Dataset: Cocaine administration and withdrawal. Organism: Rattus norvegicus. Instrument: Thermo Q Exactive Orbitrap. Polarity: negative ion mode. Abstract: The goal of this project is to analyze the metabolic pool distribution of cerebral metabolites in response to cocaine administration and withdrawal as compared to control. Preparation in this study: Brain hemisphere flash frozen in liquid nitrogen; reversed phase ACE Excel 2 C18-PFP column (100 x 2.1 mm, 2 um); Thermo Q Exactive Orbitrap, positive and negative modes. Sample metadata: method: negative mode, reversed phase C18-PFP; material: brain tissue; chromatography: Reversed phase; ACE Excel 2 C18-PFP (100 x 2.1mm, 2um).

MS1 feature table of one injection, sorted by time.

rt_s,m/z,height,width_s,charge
336,675.4,1.7e4,5,-
336,897.4,1.6e4,3,-
336,775.6,1.5e4,3,-
336,791.7,1.5e4,2,-
336,905.4,1.5e4,5,-
336,314.8,1.3e4,2,-
336,375.3,9.7e3,3,-
336,745.3,7.7e3,5,-
336,588.4,7.5e3,3,-
336,839.5,3.3e4,2,-
336,868.2,3.0e4,5,-
336,931.6,2.2e4,2,-
336,418.5,2.0e4,3,-
336,913.2,2.0e4,3,-
336,324.4,2.0e4,4,-
336,904.8,1.9e4,3,-
336,399.3,1.9e4,3,-
336,824.3,1.9e4,2,-
336,337.3,1.7e4,2,-
336,460.5,1.7e4,4,-
336,425.4,1.4e4,2,-
336,842.4,1.3e4,6,-
336,763.7,1.3e4,5,-
336,165.1,1.2e4,8,-
336,323.2,9.3e3,5,-
336,491.3,7.5e3,3,-
336,920.4,7.0e3,3,-
336,158.3,6.9e3,3,-
336,596.5,6.2e3,4,-
336,358.1,5.8e3,3,-
336,788.6,5.4e3,3,-
336,729.3,3.6e4,2,-
336,607.1,3.5e4,3,1
336,825.3,3.4e4,2,-
336,687.6,2.6e4,3,-
336,395.4,2.4e4,4,-
336,231.3,2.1e4,2,-
336,397.0,2.0e4,2,-
336,898.7,1.9e4,2,-
336,610.9,1.8e4,2,-
336,213.3,1.7e4,5,-
336,896.3,1.7e4,2,-
336,923.4,1.6e4,2,-
336,683.6,1.6e4,3,-
336,795.1,1.6e4,3,-
336,535.5,1.6e4,3,-
336,808.0,1.5e4,4,-
336,803.6,1.4e4,3,-
336,904.2,1.2e4,11,-
336,585.1,1.1e4,7,-
336,643.2,1.1e4,4,-
336,979.1,9.4e3,3,-
336,515.6,9.2e3,3,-
336,757.5,7.4e3,4,-
336,823.4,7.2e3,4,-
336,530.5,7.2e3,4,-
336,513.3,7.2e3,3,-
336,385.3,6.9e3,6,-
336,275.1,6.7e3,3,-
336,587.1,6.7e3,5,-
336,273.3,5.3e3,3,-
337,716.6,3.1e4,4,-
337,646.6,3.1e4,5,1
337,225.3,3.0e4,2,-
337,701.6,2.8e4,3,-
337,631.2,2.6e4,2,-
337,627.3,2.5e4,9,-
337,392.7,2.1e4,3,-
337,562.7,2.0e4,3,-
337,926.1,2.0e4,2,-
337,322.7,2.0e4,4,-
337,942.3,1.8e4,5,-
337,630.3,1.7e4,4,-
337,730.8,1.5e4,2,-
337,825.8,1.4e4,4,-
337,677.6,1.3e4,4,-
337,982.4,1.3e4,4,-
337,850.3,1.2e4,3,-
337,441.4,1.2e4,7,-
337,712.4,1.1e4,6,-
337,797.3,1.0e4,2,-
337,865.9,8.7e3,3,-
337,155.1,6.5e3,2,-
337,342.7,6.1e3,3,-
337,575.9,5.2e3,3,-
337,328.5,2.8e4,3,-
337,927.9,2.3e4,3,-
337,452.4,1.7e4,3,-
337,464.3,1.6e4,2,-
337,299.2,1.5e4,4,1
337,461.2,1.3e4,2,-
337,792.4,1.2e4,3,1
337,503.4,1.2e4,2,-
337,95.0,1.2e4,7,-
337,249.3,1.1e4,3,-
337,313.3,8.9e3,2,-
337,800.5,8.7e3,4,-
337,373.1,8.6e3,3,-
337,865.1,8.1e3,2,-
337,652.2,6.7e3,2,-
337,483.4,5.3e3,2,-
337,437.4,5.3e3,4,-
337,159.1,5.0e3,4,-
338,656.8,1.4e4,2,-
338,528.1,9.2e3,1,-
338,749.8,5.3e3,5,-
338,854.3,3.7e4,16,-
338,882.5,2.8e4,9,-
338,838.6,1.5e4,3,-
338,506.5,1.2e4,7,-
338,918.2,7.8e3,5,-
338,969.8,7.4e3,4,-
338,343.4,6.5e3,3,-
338,599.5,6.3e3,9,-
338,368.9,6.2e3,3,-
338,976.2,1.9e4,5,1
338,967.9,1.8e4,6,1
338,928.9,1.7e4,9,-
338,128.9,1.4e4,4,-
338,857.6,1.1e4,3,-
338,906.5,1.0e4,4,-
338,500.4,5.5e3,3,-
339,359.4,3.7e4,6,1
339,993.2,2.2e4,2,-
339,955.9,1.7e4,13,-
339,876.6,1.4e4,5,-
339,989.7,7.5e3,3,-
339,650.3,6.7e3,4,-
339,264.2,6.1e3,5,-
339,682.5,1.3e4,6,-
339,113.0,1.1e4,13,-
339,967.2,1.1e4,3,-
339,818.5,1.0e4,7,-
339,639.2,9.2e3,8,-
339,880.2,8.9e3,5,-
339,476.5,8.6e3,2,-
339,425.4,5.3e3,2,-
339,379.5,5.3e3,2,-
340,636.1,2.7e4,6,-
340,858.1,2.2e4,5,-
340,393.1,1.8e4,4,1
340,856.5,1.4e4,8,-
340,455.4,9.6e3,3,-
340,903.8,9.3e3,5,-
340,736.5,7.7e3,3,-
340,670.7,7.4e3,9,-
340,583.9,7.0e3,2,-
340,828.1,6.9e3,4,-
340,382.3,6.3e3,5,-
340,215.2,6.1e3,2,-
340,187.2,5.9e3,3,-
340,510.4,5.7e3,4,-
340,316.5,5.0e3,3,-
340,257.3,3.3e4,3,1
340,219.2,3.1e4,3,-
340,347.4,2.9e4,36,1
340,841.2,2.8e4,6,-
340,392.5,2.3e4,3,-
340,391.3,1.8e4,2,-
340,289.2,1.8e4,2,-
340,658.7,1.6e4,9,-
340,324.4,1.3e4,4,-
340,593.5,1.3e4,8,-
340,654.7,1.2e4,4,-
340,393.5,1.2e4,3,-
340,349.3,1.1e4,2,-
340,792.7,9.4e3,7,-
340,220.2,8.9e3,2,-
340,543.7,6.8e3,2,-
340,465.1,5.3e3,2,-
340,673.0,1.7e4,4,-
340,868.5,1.4e4,6,-
340,690.6,1.3e4,10,-
340,407.2,1.3e4,3,-
340,762.6,1.3e4,3,-
340,397.9,1.0e4,2,-
340,893.7,9.6e3,7,-
340,653.0,9.1e3,5,-
340,866.0,9.0e3,3,-
340,723.5,8.8e3,5,-
340,905.9,8.5e3,4,-
340,648.5,7.6e3,3,-
340,695.7,7.6e3,6,-
340,720.6,7.0e3,5,-
340,968.8,6.5e3,4,-
340,377.2,6.3e3,4,-
340,746.5,5.4e3,5,-
341,604.0,1.5e4,2,-
341,618.6,1.3e4,3,-
341,982.0,1.1e4,2,-
341,625.3,9.5e3,3,-
341,617.7,8.4e3,3,-
341,429.0,7.6e3,4,-
341,944.0,6.3e3,7,-
341,981.2,6.1e3,3,-
341,686.5,2.6e4,9,-
341,857.4,1.4e4,7,-
341,909.8,1.4e4,12,-
341,327.3,1.1e4,3,-
341,678.4,1.1e4,4,1
341,657.2,9.9e3,3,-
341,372.7,9.1e3,6,-
341,816.0,7.5e3,7,-
341,804.7,7.0e3,5,-
341,620.6,5.2e3,5,-
342,929.7,2.9e4,3,-
342,807.0,2.6e4,5,-
342,892.6,2.1e4,6,-
342,858.4,1.9e4,10,-
342,820.1,1.4e4,4,-
342,691.5,1.3e4,5,-
342,692.6,9.4e3,10,-
342,675.0,9.1e3,4,-
342,352.4,8.7e3,4,-
342,696.1,8.3e3,4,-
342,356.0,7.7e3,4,-
342,770.2,6.6e3,2,1
342,581.3,6.1e3,2,-
342,738.6,5.8e3,7,-
342,508.6,3.0e4,9,-
342,688.6,2.3e4,8,-
342,952.1,1.8e4,5,1
342,893.0,1.5e4,4,-
342,518.5,1.3e4,6,-
342,665.1,1.0e4,4,-
342,933.0,9.4e3,7,-
342,682.1,9.4e3,8,-
342,842.4,8.2e3,4,-
342,974.9,8.0e3,5,-
342,923.9,7.6e3,3,-
342,939.4,7.4e3,2,-
342,866.6,6.6e3,3,-
342,943.0,5.6e3,6,-
342,900.5,5.5e3,3,-
342,492.5,5.4e3,4,-
342,443.5,5.4e3,5,-
343,975.5,2.5e4,6,-
343,655.4,1.9e4,12,-
343,579.9,1.2e4,4,-
343,685.2,1.1e4,4,-
343,828.7,9.6e3,3,1
343,709.5,8.7e3,3,-
343,566.5,7.3e3,6,-
343,373.4,7.0e3,4,-
343,889.4,5.9e3,5,-
343,651.7,5.2e3,2,-
343,669.6,5.1e3,3,-
343,975.9,3.2e4,5,-
343,645.0,9.1e3,3,-
343,627.6,8.6e3,3,-
343,807.7,8.6e3,4,-
343,638.8,7.7e3,5,-
343,809.1,7.5e3,10,-
343,439.4,6.6e3,10,-
343,769.9,6.3e3,3,-
343,616.2,5.3e3,2,-
343,251.3,1.7e4,4,-
343,335.4,1.5e4,2,-
343,583.7,1.3e4,3,-
343,917.1,9.6e3,2,-
343,941.5,9.1e3,2,-
343,964.3,8.2e3,8,-
343,683.1,7.9e3,8,-
343,615.5,7.3e3,6,-
344,578.6,8.2e3,6,-
344,702.7,8.1e3,6,-
344,544.6,7.1e3,3,1
344,642.8,6.8e3,11,-
344,400.9,6.8e3,5,-
344,379.2,5.8e3,3,-
344,612.6,5.4e3,5,-
344,267.2,5.0e3,10,-
344,979.5,1.8e4,3,1
344,544.0,1.7e4,3,-
344,562.7,1.4e4,4,-
344,686.1,1.1e4,2,-
344,507.7,6.9e3,4,-
344,538.4,5.5e3,3,-
345,689.5,1.6e4,9,-
345,809.5,9.5e3,7,-
345,698.4,7.2e3,3,-
345,864.0,7.0e3,3,-
345,639.9,5.4e3,3,-
345,354.4,1.2e4,6,-
345,716.8,1.2e4,7,-
345,537.4,9.0e3,3,-
345,642.2,7.9e3,7,-
345,773.0,7.5e3,4,-
345,350.3,7.0e3,3,-
345,437.5,6.4e3,10,-
345,720.9,6.1e3,4,1
345,920.3,5.8e3,6,-
346,807.2,3.1e4,7,-
346,694.9,1.9e4,8,-
346,843.5,1.6e4,4,-
346,927.6,1.5e4,8,1
346,711.5,1.4e4,4,-
346,924.1,8.8e3,3,-
346,668.5,8.1e3,3,-
346,740.6,7.8e3,5,-
346,313.4,5.7e3,6,-
346,529.3,5.5e3,6,-
346,496.4,2.3e4,2,-
346,336.4,1.8e4,4,-
346,710.6,1.7e4,4,-
346,818.0,1.6e4,5,-
346,693.6,1.6e4,3,-
346,603.5,1.3e4,2,-
346,745.5,9.4e3,6,-
346,763.7,9.2e3,4,-
346,926.2,7.7e3,2,-
346,465.4,6.4e3,3,-
346,626.3,6.2e3,3,-
346,527.4,5.2e3,13,-
347,323.4,2.1e4,4,-
347,806.6,1.9e4,8,-
347,535.6,1.8e4,9,-
347,393.2,1.4e4,3,-
347,671.4,9.4e3,3,-
347,888.4,9.1e3,4,-
347,965.5,8.1e3,3,-
347,523.5,7.7e3,7,-
347,672.4,7.3e3,6,-
347,970.0,7.3e3,5,-
347,591.6,7.1e3,5,-
347,564.5,7.1e3,7,-
347,272.5,6.6e3,4,-
347,629.5,6.4e3,3,-
347,934.0,5.6e3,8,-
347,938.8,5.3e3,4,-
347,356.1,5.1e3,7,-
347,419.2,2.9e4,4,-
347,407.3,2.4e4,4,-
347,632.1,2.3e4,5,-
347,501.4,1.9e4,8,1
347,664.0,1.6e4,6,1
347,417.4,1.6e4,3,-
347,818.6,1.4e4,11,-
347,405.5,1.3e4,4,-
347,894.2,8.5e3,4,-
347,383.3,7.9e3,2,-
347,608.4,7.5e3,10,-
347,733.5,7.5e3,7,-
347,798.5,5.1e3,4,-
347,636.7,3.2e4,5,-
347,417.9,2.3e4,3,-
347,662.9,2.1e4,16,-
347,706.6,1.6e4,4,-
347,492.5,1.5e4,2,-
347,239.2,1.5e4,3,1
347,673.5,1.2e4,6,-
347,916.3,1.2e4,3,-
347,678.0,1.1e4,4,-
347,906.4,1.1e4,2,-
347,611.0,1.1e4,3,-
347,271.1,1.1e4,3,-
347,805.3,1.0e4,3,-
347,708.0,8.9e3,6,-
347,296.3,8.8e3,4,-
347,658.4,8.2e3,7,-
347,433.3,7.7e3,5,-
347,878.1,7.0e3,3,-
347,729.6,6.7e3,7,-
347,755.4,6.4e3,4,-
347,967.2,5.6e3,3,-
348,840.3,2.6e4,6,-
348,773.6,1.6e4,8,-
348,493.5,1.1e4,3,-
348,700.7,9.8e3,6,-
348,674.5,9.8e3,1,-
348,940.5,9.0e3,3,-
348,441.3,8.9e3,5,-
348,683.4,8.8e3,4,-
348,601.7,8.4e3,4,-
348,361.3,8.0e3,4,-
348,972.7,6.4e3,5,-
348,575.6,5.0e3,5,-
348,734.7,1.4e4,5,-
348,777.9,1.3e4,6,-
348,693.4,1.3e4,3,-
348,400.4,9.3e3,6,-
348,863.5,9.0e3,4,-
348,901.5,8.6e3,2,-
348,772.0,6.4e3,9,-
348,201.2,5.9e3,7,-
348,802.4,5.8e3,8,-
348,935.1,5.4e3,2,-
349,830.3,3.4e4,13,-
349,857.5,1.2e4,5,-
349,976.9,9.7e3,13,-
349,730.6,8.9e3,7,-
349,973.0,8.1e3,4,1
349,949.9,7.5e3,10,-
349,681.0,7.5e3,6,-
349,616.6,5.8e3,7,-
349,781.6,5.7e3,2,-
349,976.3,1.7e4,6,-
349,902.6,1.6e4,4,-
349,806.2,1.6e4,6,-
349,882.4,1.3e4,3,-
